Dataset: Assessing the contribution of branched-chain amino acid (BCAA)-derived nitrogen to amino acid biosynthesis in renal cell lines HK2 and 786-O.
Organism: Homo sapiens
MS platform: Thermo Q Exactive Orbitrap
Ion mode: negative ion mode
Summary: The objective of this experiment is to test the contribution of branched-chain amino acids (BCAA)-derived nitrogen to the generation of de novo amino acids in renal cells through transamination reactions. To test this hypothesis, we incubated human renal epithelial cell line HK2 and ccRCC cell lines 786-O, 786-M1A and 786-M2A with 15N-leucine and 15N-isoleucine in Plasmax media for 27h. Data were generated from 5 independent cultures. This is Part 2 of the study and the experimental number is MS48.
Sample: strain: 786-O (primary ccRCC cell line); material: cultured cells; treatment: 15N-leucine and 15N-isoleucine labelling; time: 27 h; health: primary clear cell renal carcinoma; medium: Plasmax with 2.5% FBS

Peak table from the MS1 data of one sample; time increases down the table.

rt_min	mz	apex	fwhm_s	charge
7.18	191.019	7.1e4	10	-
7.18	473.096	6.6e4	13	-
7.18	155.865	6.2e4	15	-
7.18	118.899	5.8e4	39	-
7.18	226.108	5.2e4	15	-
7.20	103.999	5.4e5	19	-
7.20	197.807	1.5e5	24	-
7.20	82.954	1.2e5	11	-
7.20	161.045	1.0e5	16	-
7.20	189.076	9.7e4	13	-
7.20	256.059	8.7e4	15	-
7.20	193.013	5.7e4	16	-
7.20	533.051	5.6e4	11	-
7.20	84.951	5.5e4	6	-
7.20	213.879	5.4e4	9	-
7.20	258.981	5.4e4	6	-
7.20	475.093	5.4e4	9	-
7.22	154.037	2.4e5	104	-
7.22	155.071	8.0e4	113	-
7.22	309.033	5.8e4	14	-
7.22	127.026	5.6e4	9	-
7.22	240.064	5.5e4	8	-
7.24	129.092	6.4e5	69	-
7.24	172.829	2.7e5	32	-
7.24	125.900	1.8e5	8	-
7.24	238.025	1.3e5	19	-
7.24	195.810	1.3e5	28	-
7.24	143.071	1.3e5	241	-
7.24	174.828	1.2e5	30	-
7.24	117.055	1.0e5	165	-
7.24	175.825	1.0e5	21	-
7.24	174.839	9.2e4	11	-
7.24	172.842	8.3e4	10	-
7.24	259.075	5.4e4	11	-
7.26	173.828	7.0e5	28	-
7.26	123.902	6.7e5	8	-
7.26	170.833	4.8e5	37	-
7.26	168.836	3.2e5	35	-
7.26	85.029	3.0e5	19	-
7.26	248.973	2.9e5	143	-
